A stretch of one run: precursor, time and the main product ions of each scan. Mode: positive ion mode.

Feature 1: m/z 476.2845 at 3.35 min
99.0970 <4>, 109.0464 <4>, 111.0248 <6>
113.0581 <9>, 123.0361 <11>, 137.1282 <4>
139.0849 <4>, 152.9163 <5>, 157.1060 <10>
170.9189 <4>, 179.1070 <4>, 181.2068 <3>
215.1320 <6>, 232.1122 <4>, 303.2043 <4>
329.2483 <4>, 346.1957 <15>, 399.1227 <9>
401.1516 <6>, 409.3761 <3>, 416.0418 <6>
418.2825 <4>, 425.3658 <5>, 440.5053 <4>
441.2986 <19>, 457.4128 <9>, 458.3464 <21>
459.2824 <100>

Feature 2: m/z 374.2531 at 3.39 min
113.0596 <36>, 146.1177 <76>, 374.2538 <100>

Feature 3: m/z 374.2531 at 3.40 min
109.1131 <2>, 111.1178 <2>, 113.0531 <20>
146.0961 <100>, 167.1628 <2>, 169.1434 <4>
187.1687 <3>, 255.2387 <2>, 297.1649 <8>
302.3409 <2>, 311.2678 <2>, 339.3101 <4>
356.2666 <6>, 357.2078 <40>

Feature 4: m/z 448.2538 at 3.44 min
99.0264 <13>, 101.0555 <9>, 109.1114 <11>
111.0488 <7>, 113.0216 <15>, 115.0484 <18>
123.1074 <15>, 125.1131 <9>, 141.0083 <14>
155.0911 <8>, 157.0905 <11>, 169.1402 <24>
171.1019 <6>, 179.2268 <5>, 187.1140 <8>
204.2057 <16>, 243.0781 <6>, 301.2291 <7>
318.2508 <33>, 371.2902 <13>, 381.3350 <7>
385.2929 <6>, 390.3271 <7>, 397.1918 <5>
413.0874 <28>, 429.4865 <13>, 430.3304 <41>
431.2594 <100>

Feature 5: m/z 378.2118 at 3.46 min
83.0695 <13>, 95.1253 <19>, 97.1359 <66>
101.1251 <64>, 107.0951 <10>, 111.0985 <24>
113.0913 <60>, 115.0385 <72>, 123.1564 <53>
125.0674 <13>, 139.1833 <13>, 141.1788 <62>
142.1813 <15>, 147.0145 <10>, 156.9923 <41>
159.1611 <24>, 171.1268 <11>, 179.0834 <11>
223.1827 <18>, 231.2444 <11>, 248.2127 <62>
290.3039 <26>, 315.1213 <20>, 327.2111 <17>
343.2316 <20>, 359.4214 <15>, 360.3404 <100>
361.2560 <62>

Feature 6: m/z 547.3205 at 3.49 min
123.1611 <7>, 229.2249 <7>, 303.2380 <7>
311.2762 <10>, 327.2574 <7>, 341.2176 <8>
343.2971 <9>, 359.2035 <8>, 361.2144 <8>
373.2623 <7>, 374.2323 <7>, 416.2845 <7>
417.3026 <36>, 427.2248 <11>, 449.1333 <17>
459.3278 <13>, 470.3173 <10>, 485.6892 <7>
487.3920 <16>, 489.3544 <18>, 501.3980 <11>
503.2825 <17>, 511.3162 <10>, 512.2424 <20>
515.3357 <8>, 528.5421 <17>, 529.4076 <100>
530.2761 <47>

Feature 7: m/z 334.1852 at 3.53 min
97.0725 <26>, 99.0496 <27>, 101.1174 <43>
109.0692 <20>, 111.0338 <10>, 113.0873 <21>
115.0873 <26>, 123.1515 <16>, 141.0610 <9>
149.1056 <13>, 153.0991 <10>, 155.1157 <16>
157.0806 <27>, 167.0688 <20>, 169.1360 <30>
171.2108 <21>, 187.0689 <16>, 204.1798 <7>
234.1537 <9>, 243.3057 <6>, 256.9659 <8>
271.1590 <13>, 274.2961 <16>, 288.2236 <10>
292.2568 <11>, 299.1123 <24>, 316.1848 <68>
317.1004 <100>

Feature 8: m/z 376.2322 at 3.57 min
99.0250 <33>, 111.1260 <7>, 113.0961 <11>
115.1362 <5>, 123.0603 <9>, 124.9527 <5>
127.0347 <5>, 139.1852 <5>, 141.1115 <5>
153.1878 <4>, 155.1303 <3>, 157.0813 <50>
159.1140 <3>, 169.0371 <5>, 171.1789 <5>
181.2336 <4>, 183.1287 <3>, 195.1682 <3>
299.2479 <7>, 301.2603 <3>, 309.1958 <4>
313.1835 <3>, 316.3420 <6>, 325.3482 <5>
341.1261 <47>, 357.3521 <8>, 358.3049 <27>
359.2195 <100>

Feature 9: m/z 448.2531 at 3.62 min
97.0904 <18>, 99.0579 <24>, 109.0832 <12>
111.1151 <6>, 113.1301 <15>, 115.1572 <15>
123.1589 <18>, 125.1161 <10>, 141.0882 <14>
153.1601 <8>, 156.9970 <17>, 169.0363 <40>
171.1299 <8>, 187.2415 <10>, 204.1690 <12>
229.1497 <6>, 301.2583 <8>, 318.1976 <49>
371.2357 <10>, 373.2529 <6>, 381.3552 <11>
385.3039 <11>, 390.3430 <6>, 397.2614 <6>
413.2108 <37>, 429.3379 <9>, 430.4034 <48>
431.2378 <100>

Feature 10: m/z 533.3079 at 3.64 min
123.1185 <7>, 213.2282 <6>, 255.1362 <9>
269.1057 <7>, 285.2224 <6>, 343.2099 <12>
345.2699 <10>, 347.2560 <7>, 349.1274 <7>
403.2749 <33>, 413.3887 <9>, 419.3511 <8>
435.1271 <14>, 445.3668 <15>, 456.4169 <9>
457.3463 <9>, 459.2332 <10>, 471.0810 <8>
473.2289 <23>, 475.3795 <16>, 487.2879 <6>
489.4257 <8>, 497.3388 <9>, 498.3679 <22>
515.2828 <100>, 516.3358 <45>, 521.7593 <9>
524.8351 <51>

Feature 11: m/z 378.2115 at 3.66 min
97.1038 <59>, 99.0496 <76>, 101.0556 <38>
111.0515 <44>, 115.0385 <56>, 123.0286 <43>
131.1642 <13>, 139.1346 <14>, 141.1661 <40>
142.1655 <13>, 151.1913 <14>, 155.1689 <13>
157.0960 <37>, 159.1060 <10>, 171.1282 <19>
189.1340 <10>, 191.1540 <25>, 203.0546 <9>
248.2085 <61>, 311.3346 <11>, 318.3755 <10>
325.3052 <14>, 327.2107 <10>, 342.1607 <11>
343.2411 <52>, 360.2940 <85>, 361.2257 <100>
363.0467 <9>

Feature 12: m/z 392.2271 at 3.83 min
97.1193 <20>, 99.0399 <25>, 109.1265 <14>
111.0616 <12>, 113.0409 <26>, 115.0971 <14>
123.0998 <11>, 127.0625 <13>, 131.0398 <6>
139.0707 <8>, 141.1295 <8>, 157.0995 <29>
165.1861 <7>, 171.1622 <8>, 195.1797 <6>
279.2452 <7>, 304.1959 <8>, 329.3102 <12>
332.1540 <10>, 334.2220 <9>, 341.2707 <7>
346.3361 <7>, 356.2294 <12>, 357.1559 <49>
373.2575 <17>, 374.2355 <86>, 375.1434 <100>
384.3959 <6>

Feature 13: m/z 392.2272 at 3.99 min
97.0351 <14>, 99.0484 <28>, 101.0830 <8>
109.0514 <9>, 113.1246 <23>, 115.0984 <14>
122.9723 <10>, 137.1038 <8>, 139.1758 <8>
141.0667 <8>, 149.0740 <10>, 157.0771 <18>
169.1745 <12>, 170.9902 <9>, 262.1191 <7>
300.9609 <6>, 304.2764 <7>, 329.2885 <11>
332.2671 <15>, 334.2437 <7>, 336.9688 <7>
341.2083 <11>, 347.2239 <7>, 356.3310 <15>
357.1648 <24>, 374.2791 <64>, 375.1452 <100>
384.2522 <9>

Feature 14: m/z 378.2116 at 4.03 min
93.1107 <14>, 97.0673 <76>, 99.0820 <73>
101.0699 <27>, 109.0957 <15>, 111.1311 <30>
113.1401 <25>, 115.0349 <58>, 123.1289 <39>
131.1097 <10>, 139.9085 <10>, 141.1560 <30>
155.0587 <18>, 157.1272 <50>, 159.0748 <18>
231.0825 <11>, 247.2296 <9>, 248.1500 <36>
295.3122 <9>, 311.0888 <10>, 315.2536 <10>
318.2578 <10>, 332.3907 <14>, 336.2607 <9>
343.1454 <14>, 359.6697 <19>, 360.2764 <100>
361.1990 <57>

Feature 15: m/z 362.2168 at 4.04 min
95.0912 <6>, 99.0310 <27>, 101.0074 <12>
109.1338 <5>, 111.1467 <8>, 113.0491 <12>
115.0575 <9>, 121.1387 <3>, 123.1568 <12>
137.0898 <5>, 139.0262 <3>, 141.1261 <6>
157.0453 <17>, 171.1311 <4>, 181.1582 <6>
189.1090 <2>, 195.1291 <3>, 215.0458 <7>
219.2642 <3>, 232.2379 <14>, 243.0396 <3>
285.1773 <5>, 299.1379 <6>, 302.2844 <6>
304.2079 <3>, 327.1665 <4>, 344.3105 <20>
345.2055 <100>

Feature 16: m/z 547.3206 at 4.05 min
177.1946 <8>, 211.0470 <6>, 227.1797 <6>
232.8909 <9>, 245.1956 <8>, 285.1690 <6>
341.2024 <10>, 357.1994 <7>, 371.3891 <7>
417.3053 <36>, 427.3333 <7>, 431.3088 <8>
435.4612 <7>, 447.2636 <8>, 449.1344 <11>
459.1646 <14>, 485.2618 <7>, 487.2831 <20>
489.3178 <22>, 501.3993 <7>, 503.1416 <12>
511.4239 <14>, 512.3833 <20>, 515.3587 <29>
528.5980 <10>, 529.3631 <100>, 530.3022 <63>
538.4492 <10>

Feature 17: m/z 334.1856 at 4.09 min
97.1034 <36>, 99.0715 <30>, 101.1163 <25>
109.1356 <25>, 111.0839 <9>, 113.0661 <16>
123.0561 <16>, 125.1264 <8>, 131.1316 <8>
139.1772 <10>, 141.0848 <8>, 149.1202 <20>
155.1859 <7>, 157.1733 <13>, 159.0566 <7>
169.1714 <41>, 171.1159 <37>, 183.0519 <9>
194.2446 <5>, 203.2028 <6>, 204.1270 <11>
243.1557 <6>, 257.2813 <8>, 288.1499 <6>
298.9887 <16>, 306.2409 <8>, 316.2608 <56>
317.1693 <100>

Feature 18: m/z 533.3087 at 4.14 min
123.1444 <8>, 181.0900 <9>, 255.0780 <12>
328.2965 <10>, 329.1883 <10>, 343.2130 <9>
345.2411 <9>, 401.1165 <9>, 403.1779 <36>
413.2826 <11>, 435.1163 <19>, 445.3313 <20>
456.3745 <14>, 458.9854 <14>, 471.4614 <10>
473.2741 <37>, 475.2012 <27>, 477.2481 <35>
487.4660 <12>, 491.2445 <11>, 497.2035 <16>
498.3822 <27>, 514.4393 <16>, 515.3342 <100>
516.2538 <78>, 521.7458 <9>, 524.8365 <77>
533.3113 <14>

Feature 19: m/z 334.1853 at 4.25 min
101.1229 <29>, 109.0609 <8>, 111.1243 <17>
113.0981 <24>, 115.1099 <35>, 123.1159 <11>
127.0655 <8>, 131.0425 <6>, 144.9737 <7>
149.1073 <16>, 155.0741 <10>, 157.1400 <21>
163.1606 <7>, 167.0649 <27>, 169.1794 <42>
171.1031 <26>, 185.1905 <5>, 204.0394 <14>
217.0378 <5>, 220.2332 <8>, 225.1924 <6>
227.2638 <5>, 274.3181 <17>, 276.3060 <6>
299.1193 <25>, 306.3388 <10>, 316.2276 <72>
317.2147 <100>

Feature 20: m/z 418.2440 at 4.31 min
95.0851 <53>, 109.1014 <77>, 113.0600 <63>
123.0415 <71>, 123.0801 <100>, 137.8745 <53>
174.0125 <39>, 198.9147 <46>, 207.1323 <38>
349.6556 <45>, 366.9860 <48>, 383.3892 <43>
401.2301 <48>

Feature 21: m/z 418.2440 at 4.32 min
123.0702 <9>, 141.0740 <5>, 179.0909 <4>
213.2081 <6>, 233.2215 <6>, 271.2304 <4>
275.1856 <8>, 279.2346 <4>, 301.2656 <6>
305.2560 <9>, 315.2265 <4>, 319.3072 <11>
321.2927 <4>, 331.2959 <9>, 341.3536 <5>
345.2653 <9>, 347.3044 <5>, 359.1585 <20>
360.3350 <5>, 361.3275 <14>, 363.2541 <12>
373.2728 <12>, 374.2954 <4>, 377.3883 <5>
383.3298 <19>, 384.3076 <17>, 401.3052 <100>
402.2285 <42>

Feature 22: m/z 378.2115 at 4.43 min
95.1311 <19>, 97.1209 <84>, 111.1319 <49>
113.1105 <45>, 123.1297 <65>, 137.1422 <24>
141.1393 <31>, 142.1533 <18>, 143.1197 <12>
151.1779 <12>, 157.0623 <56>, 171.1970 <20>
191.1952 <12>, 215.1519 <13>, 226.2881 <12>
231.0528 <15>, 248.1349 <54>, 285.2123 <12>
300.8763 <13>, 311.0970 <12>, 318.2140 <18>
320.3415 <12>, 332.2920 <14>, 342.3812 <18>
343.2517 <19>, 359.2817 <12>, 360.3860 <91>
361.2558 <100>

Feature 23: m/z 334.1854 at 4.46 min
95.0432 <9>, 97.0954 <25>, 99.1347 <12>
101.0339 <17>, 109.1135 <17>, 111.0604 <8>
131.1301 <4>, 135.0912 <3>, 141.1046 <4>
149.1467 <12>, 155.2029 <5>, 157.1405 <16>
167.1187 <8>, 169.0726 <16>, 171.1460 <19>
183.1795 <3>, 204.2085 <7>, 206.0049 <6>
243.2229 <3>, 257.0338 <7>, 260.2375 <4>
271.2495 <6>, 274.1235 <6>, 276.2822 <6>
299.2105 <14>, 316.1564 <33>, 317.2575 <100>
319.3455 <3>

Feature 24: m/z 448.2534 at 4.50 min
97.0423 <6>, 99.0220 <10>, 101.0454 <5>
109.1428 <6>, 111.0989 <4>, 113.0991 <6>
115.0227 <8>, 123.1528 <6>, 125.1286 <3>
127.0173 <3>, 137.0944 <3>, 141.0663 <5>
157.0194 <7>, 169.1243 <14>, 187.1227 <4>
204.1192 <5>, 301.1639 <3>, 318.1939 <18>
371.2095 <4>, 381.2716 <4>, 385.1980 <4>
391.0860 <28>, 392.1354 <100>, 397.2220 <3>
413.0857 <13>, 429.5205 <4>, 430.3710 <14>
431.2027 <39>

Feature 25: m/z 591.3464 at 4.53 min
255.2151 <7>, 271.2160 <7>, 289.2060 <9>
317.1816 <6>, 319.2512 <7>, 343.1824 <6>
347.3923 <9>, 373.4023 <7>, 403.2702 <17>
405.2904 <9>, 417.3313 <8>, 433.3972 <7>
445.3186 <8>, 461.3040 <40>, 475.3299 <7>
477.4066 <7>, 493.2275 <14>, 503.4292 <15>
516.3890 <6>, 517.3881 <12>, 528.5049 <7>
529.5315 <14>, 531.3258 <29>, 533.3397 <29>
555.5262 <17>, 556.4366 <15>, 573.3133 <100>
574.4902 <44>

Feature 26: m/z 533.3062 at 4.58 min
123.0867 <9>, 195.1643 <6>, 255.1151 <7>
343.2607 <12>, 345.2395 <11>, 359.1173 <7>
403.2512 <28>, 413.2863 <6>, 431.0309 <6>
435.1687 <8>, 445.3418 <14>, 457.2010 <6>
459.3621 <6>, 465.2928 <7>, 470.2842 <6>
471.3174 <8>, 473.2649 <31>, 475.3960 <13>
477.3292 <13>, 487.4288 <8>, 489.2574 <6>
497.4826 <9>, 498.4085 <17>, 514.4497 <13>
515.3575 <100>, 516.3094 <36>, 522.1699 <8>
524.9373 <33>

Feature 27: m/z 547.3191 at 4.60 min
123.0493 <9>, 165.1468 <8>, 341.1194 <13>
343.2626 <12>, 351.2465 <8>, 357.2609 <11>
371.2558 <14>, 373.2946 <8>, 415.1271 <8>
417.2842 <37>, 427.2378 <8>, 449.2108 <10>
457.3364 <8>, 459.1951 <13>, 471.2660 <8>
473.1734 <15>, 485.3688 <13>, 487.3237 <24>
489.2602 <21>, 501.4940 <10>, 502.9122 <9>
511.3577 <13>, 512.2670 <23>, 515.2794 <60>
528.7484 <27>, 529.3979 <100>, 530.4531 <62>
538.6427 <9>

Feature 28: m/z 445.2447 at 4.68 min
123.0985 <6>, 151.1973 <5>, 239.1641 <6>
255.1108 <7>, 269.2310 <5>, 279.2338 <5>
313.2265 <11>, 341.1443 <7>, 347.1204 <7>
357.1774 <15>, 368.1371 <4>, 370.2784 <6>
371.2185 <4>, 382.2483 <5>, 385.2122 <17>
387.0402 <16>, 389.1382 <6>, 399.3652 <11>
400.3963 <10>, 401.1997 <8>, 403.4617 <5>
409.3066 <11>, 410.3116 <9>, 426.3884 <10>
427.3076 <100>, 428.3373 <63>, 429.1788 <32>
436.8896 <23>

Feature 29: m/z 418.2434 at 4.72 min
137.0264 <4>, 157.1353 <4>, 181.2120 <4>
223.2826 <4>, 245.1800 <11>, 265.2754 <7>
275.3225 <9>, 277.3391 <4>, 279.2735 <5>
301.2490 <36>, 303.2801 <5>, 319.2108 <5>
321.2112 <6>, 331.3146 <6>, 345.3341 <8>
355.3968 <11>, 357.1853 <4>, 359.2968 <21>
361.2274 <16>, 363.2949 <16>, 373.4351 <9>
377.2137 <8>, 383.1924 <11>, 384.2021 <7>
388.2948 <5>, 391.3532 <6>, 401.3065 <100>
402.2850 <42>

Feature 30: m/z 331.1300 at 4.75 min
101.1358 <3>, 169.1504 <2>, 175.0093 <63>
180.9910 <8>, 183.1828 <3>, 185.1531 <2>
203.1690 <2>, 227.0688 <12>, 231.0641 <34>
252.9629 <3>, 270.2671 <2>, 271.1096 <4>
273.2953 <3>, 275.0775 <100>, 275.9761 <2>
285.1844 <5>, 289.1408 <3>, 295.2102 <2>
312.2235 <2>, 313.2141 <27>, 314.2091 <8>

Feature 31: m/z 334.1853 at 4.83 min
95.1096 <9>, 97.1076 <30>, 109.1107 <10>
111.0526 <14>, 113.0443 <15>, 115.0800 <27>
123.1584 <22>, 127.1391 <6>, 131.1579 <11>
149.1572 <19>, 153.1852 <6>, 155.1844 <9>
156.1972 <10>, 157.1928 <15>, 169.1662 <26>
171.1754 <29>, 241.2787 <6>, 250.2998 <5>
256.2349 <6>, 257.1323 <9>, 271.2628 <7>
276.2576 <9>, 278.2941 <9>, 289.1840 <7>
299.2461 <22>, 306.3218 <6>, 316.2008 <79>
317.1660 <100>

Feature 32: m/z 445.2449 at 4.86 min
123.0377 <8>, 195.1572 <9>, 237.2764 <7>
241.2116 <6>, 255.1487 <14>, 313.2242 <14>
315.2239 <9>, 329.0980 <10>, 331.2970 <7>
347.0969 <9>, 357.1693 <12>, 367.0693 <8>
369.2525 <12>, 371.2623 <13>, 383.2989 <7>
385.2365 <27>, 387.3620 <15>, 389.2045 <9>
399.3238 <11>, 401.2861 <8>, 403.3468 <8>
409.3252 <17>, 410.2757 <20>, 426.2013 <17>
427.2769 <100>, 428.2916 <79>, 429.0851 <39>
436.7787 <29>

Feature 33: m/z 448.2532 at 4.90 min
99.1117 <18>, 101.0975 <8>, 111.1033 <11>
113.0168 <13>, 115.1502 <19>, 123.1245 <14>
125.0544 <8>, 141.0536 <17>, 157.1486 <13>
165.1906 <9>, 169.0927 <28>, 181.1993 <7>
187.0986 <11>, 204.1709 <14>, 242.9585 <9>
318.2152 <49>, 353.1912 <62>, 354.2431 <52>
371.2971 <13>, 381.3062 <8>, 391.2042 <82>
392.1718 <51>, 397.2944 <7>, 412.4701 <8>
413.2638 <29>, 429.4318 <19>, 430.3389 <41>
431.1975 <100>

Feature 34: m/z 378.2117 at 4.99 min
85.0717 <14>, 99.0511 <82>, 101.1031 <36>
109.0853 <16>, 111.1032 <52>, 113.0840 <55>
115.0866 <57>, 121.1541 <25>, 123.0722 <47>
137.1311 <22>, 139.1669 <13>, 141.1076 <34>
142.1412 <27>, 153.1990 <12>, 157.0782 <40>
159.1149 <18>, 171.2019 <14>, 227.1441 <13>
231.2184 <13>, 248.2344 <45>, 311.2047 <13>
318.3202 <23>, 334.4102 <12>, 336.3347 <14>
343.2657 <29>, 360.3083 <100>, 361.2473 <81>
363.1570 <21>

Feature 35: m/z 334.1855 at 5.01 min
95.1223 <5>, 99.1208 <13>, 101.0553 <24>
109.0586 <10>, 111.0901 <13>, 113.1296 <23>
115.1284 <24>, 123.1520 <18>, 131.1761 <4>
141.0689 <12>, 149.1541 <21>, 155.1334 <6>
157.1632 <16>, 167.1280 <13>, 169.1946 <29>
171.1702 <20>, 178.1887 <5>, 187.0779 <8>
204.1807 <6>, 270.2841 <5>, 271.2596 <11>
274.1974 <8>, 276.2140 <10>, 292.3252 <5>
298.0476 <7>, 299.2545 <7>, 316.2579 <77>
317.2368 <100>

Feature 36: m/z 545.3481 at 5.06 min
229.1624 <9>, 283.1616 <14>, 299.2449 <10>
313.2553 <11>, 327.2048 <15>, 329.1898 <9>
341.2263 <12>, 355.2352 <10>, 371.2358 <14>
373.3261 <9>, 385.2277 <9>, 413.3437 <13>
415.2567 <25>, 447.2137 <18>, 457.2259 <12>
469.3497 <13>, 471.3488 <10>, 485.2139 <33>
486.4736 <9>, 487.2647 <35>, 492.3826 <10>
499.3242 <13>, 501.1700 <12>, 509.3503 <13>
510.2907 <42>, 526.3552 <10>, 527.3011 <100>
528.3573 <62>

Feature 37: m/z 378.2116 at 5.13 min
96.9772 <60>, 99.0486 <64>, 109.0417 <12>
113.0994 <33>, 115.0610 <42>, 123.1294 <33>
125.0519 <12>, 131.0571 <7>, 137.0165 <13>
142.1135 <8>, 157.1110 <36>, 171.1395 <9>
205.2260 <7>, 231.1527 <9>, 248.2058 <58>
287.0141 <7>, 289.2282 <7>, 290.2904 <11>
295.3102 <9>, 311.1980 <11>, 318.2829 <9>
320.2233 <8>, 331.3064 <7>, 342.2613 <12>
343.2275 <15>, 359.2475 <25>, 360.3095 <100>
361.3138 <60>

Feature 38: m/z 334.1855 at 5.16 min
95.1228 <7>, 97.0300 <26>, 99.0447 <24>
101.0799 <20>, 111.1024 <14>, 113.0784 <25>
115.1289 <28>, 125.0922 <7>, 131.0087 <9>
136.9415 <5>, 149.1662 <11>, 155.1922 <9>
156.9772 <13>, 165.1145 <6>, 167.0600 <8>
169.1265 <31>, 171.0834 <29>, 183.1779 <7>
204.1080 <12>, 241.1965 <7>, 271.2241 <5>
278.3009 <6>, 288.3441 <7>, 292.1339 <6>
298.2094 <8>, 299.2405 <23>, 316.2286 <63>
317.2568 <100>

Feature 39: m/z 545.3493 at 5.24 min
189.2130 <9>, 253.2148 <11>, 265.1104 <11>
283.2878 <10>, 299.3424 <9>, 315.3472 <9>
317.2389 <9>, 353.2983 <9>, 355.2440 <9>
357.2213 <27>, 389.2616 <9>, 399.2472 <11>
415.3020 <25>, 447.2612 <10>, 457.3952 <26>
464.3431 <8>, 468.3284 <8>, 473.2158 <11>
482.8820 <18>, 483.6740 <10>, 485.1445 <34>
489.1555 <23>, 490.0030 <11>, 499.5641 <8>
501.2547 <9>, 510.4310 <22>, 527.3929 <100>
528.4398 <52>

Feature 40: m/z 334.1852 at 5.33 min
95.0957 <6>, 97.0759 <31>, 101.0575 <19>
109.1186 <13>, 111.1507 <11>, 113.0811 <21>
115.1154 <32>, 121.1186 <6>, 123.0861 <11>
139.1275 <7>, 141.1654 <9>, 149.0589 <14>
157.1810 <13>, 167.1263 <9>, 169.1439 <18>
171.1150 <28>, 182.9702 <8>, 187.1247 <7>
204.1282 <9>, 216.0921 <7>, 257.2040 <6>
274.1404 <11>, 275.2283 <7>, 289.0413 <8>
299.0786 <35>, 306.3778 <8>, 316.1593 <59>
317.1927 <100>

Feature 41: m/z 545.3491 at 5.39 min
125.1392 <14>, 137.1835 <12>, 224.1192 <32>
235.1244 <11>, 272.0492 <11>, 277.0794 <28>
312.2381 <13>, 326.1765 <14>, 339.0802 <25>
355.3741 <31>, 357.1789 <52>, 372.2968 <19>
407.0352 <20>, 415.3058 <37>, 427.2527 <13>
444.2217 <17>, 454.3570 <13>, 468.4794 <23>
469.4830 <42>, 482.3929 <19>, 499.5129 <13>
501.4534 <34>, 503.2376 <16>, 510.4557 <18>
514.1596 <26>, 517.5226 <15>, 527.3550 <100>
528.2745 <54>

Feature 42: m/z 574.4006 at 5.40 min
123.1258 <6>, 137.1639 <5>, 139.0271 <6>
141.1132 <8>, 283.2917 <6>, 309.2076 <8>
311.2380 <7>, 345.3044 <6>, 355.3274 <6>
383.2958 <6>, 385.2780 <5>, 401.1438 <6>
444.2728 <12>, 473.2939 <5>, 479.3336 <6>
487.3950 <9>, 488.4684 <6>, 497.3345 <13>
499.3003 <7>, 516.3101 <8>, 517.2703 <6>
521.3010 <8>, 529.6714 <5>, 538.2449 <8>
539.3286 <61>, 555.5198 <16>, 556.4338 <100>
557.3586 <97>

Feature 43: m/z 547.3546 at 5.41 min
105.0358 <18>, 117.1324 <15>, 180.2233 <23>
248.9680 <22>, 284.8759 <18>, 547.3597 <100>

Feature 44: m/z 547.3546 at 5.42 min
237.2515 <6>, 329.1894 <5>, 361.2439 <5>
362.3521 <23>, 375.2987 <8>, 401.2634 <7>
405.3817 <6>, 415.5030 <8>, 417.3307 <20>
427.3318 <5>, 449.1360 <8>, 459.2900 <12>
471.2903 <5>, 473.5520 <6>, 485.4344 <11>
487.2858 <18>, 488.4165 <5>, 489.3266 <11>
491.2838 <5>, 499.1079 <8>, 501.2814 <12>
503.2443 <10>, 511.6254 <13>, 515.2914 <8>
528.3527 <14>, 529.3806 <100>, 530.4163 <51>
537.8972 <6>

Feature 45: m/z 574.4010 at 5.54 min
165.0698 <3>, 181.1218 <3>, 203.1771 <2>
213.1562 <2>, 230.1740 <3>, 275.2945 <3>
299.1205 <3>, 311.1920 <3>, 315.2312 <3>
329.1837 <3>, 353.1210 <3>, 355.2749 <2>
401.3004 <4>, 469.3873 <3>, 487.3263 <5>
488.3716 <5>, 497.5869 <4>, 499.1767 <5>
511.4447 <5>, 513.5397 <3>, 514.4436 <3>
516.3986 <3>, 529.4559 <4>, 530.4045 <4>
539.2737 <23>, 555.4755 <10>, 556.4514 <68>
557.3798 <100>

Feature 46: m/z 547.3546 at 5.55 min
285.1318 <7>, 315.2009 <7>, 317.0783 <6>
333.0824 <6>, 359.0471 <6>, 362.3882 <8>
377.4424 <6>, 403.3118 <5>, 417.3250 <19>
433.3639 <7>, 434.3532 <5>, 453.4317 <5>
469.5351 <7>, 473.3896 <8>, 485.4418 <8>
487.2453 <49>, 488.3676 <17>, 489.3929 <5>
491.2234 <7>, 501.4187 <11>, 503.5445 <8>
511.4500 <11>, 512.5580 <14>, 515.3190 <7>
517.7905 <6>, 529.4006 <100>, 530.3220 <52>
531.1993 <5>

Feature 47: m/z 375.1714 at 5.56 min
263.0470 <46>, 319.1096 <100>, 375.1725 <62>

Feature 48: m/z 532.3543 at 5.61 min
431.2634 <27>, 487.3384 <100>, 488.1169 <2>
515.3651 <4>, 532.3499 <4>

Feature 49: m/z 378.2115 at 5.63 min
97.0507 <37>, 99.0869 <79>, 100.9507 <39>
111.1431 <59>, 113.0898 <41>, 115.0711 <46>
123.0697 <34>, 125.0931 <16>, 137.1411 <12>
141.1085 <30>, 142.1837 <18>, 157.0351 <45>
171.1261 <13>, 181.1228 <11>, 220.1867 <12>
248.1529 <30>, 285.0826 <10>, 290.2358 <16>
304.2594 <12>, 318.2416 <23>, 320.3237 <12>
321.2027 <41>, 322.1395 <66>, 332.2651 <16>
342.1166 <15>, 343.1215 <12>, 360.2955 <82>
361.1282 <100>

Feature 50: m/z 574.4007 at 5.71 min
121.0995 <6>, 123.0849 <8>, 151.1460 <4>
157.1723 <6>, 175.1646 <5>, 179.2164 <5>
269.2357 <9>, 335.3487 <5>, 355.2761 <4>
383.2347 <4>, 384.3337 <6>, 385.8777 <6>
401.2097 <9>, 443.3332 <5>, 444.3148 <9>
447.3995 <7>, 485.1528 <9>, 487.1552 <13>
497.4418 <6>, 499.3178 <6>, 501.2700 <5>
514.6612 <6>, 516.3867 <5>, 521.4353 <7>
529.4822 <6>, 539.2891 <40>, 556.3376 <77>
557.3537 <100>

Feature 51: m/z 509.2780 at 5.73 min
123.1226 <1>, 263.0703 <1>, 265.1895 <1>
321.2789 <1>, 323.1242 <1>, 325.2973 <1>
334.9631 <1>, 337.2889 <1>, 349.4254 <1>
351.2894 <1>, 363.3672 <1>, 379.3883 <1>
391.3369 <1>, 395.2435 <1>, 421.3971 <2>
435.1938 <2>, 447.3862 <1>, 449.4283 <3>
451.4321 <2>, 453.2361 <42>, 454.2633 <2>
463.5002 <2>, 473.4757 <2>, 490.4530 <3>
491.3927 <12>, 492.3473 <1>, 509.2852 <100>

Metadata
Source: Homo sapiens
Mass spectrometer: LTQ Orbitrap Velos
Preparation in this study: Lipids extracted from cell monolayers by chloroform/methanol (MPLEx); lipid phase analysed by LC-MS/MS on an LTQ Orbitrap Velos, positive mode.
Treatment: mock infection (no virus)
Extract: chloroform/methanol lipid phase (MPLEx)
Time: 48 h
Material: hepatocarcinoma cell line cells
Method: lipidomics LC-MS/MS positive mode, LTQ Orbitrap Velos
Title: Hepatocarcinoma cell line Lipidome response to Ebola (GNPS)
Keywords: omics, lipidomics, Ebola
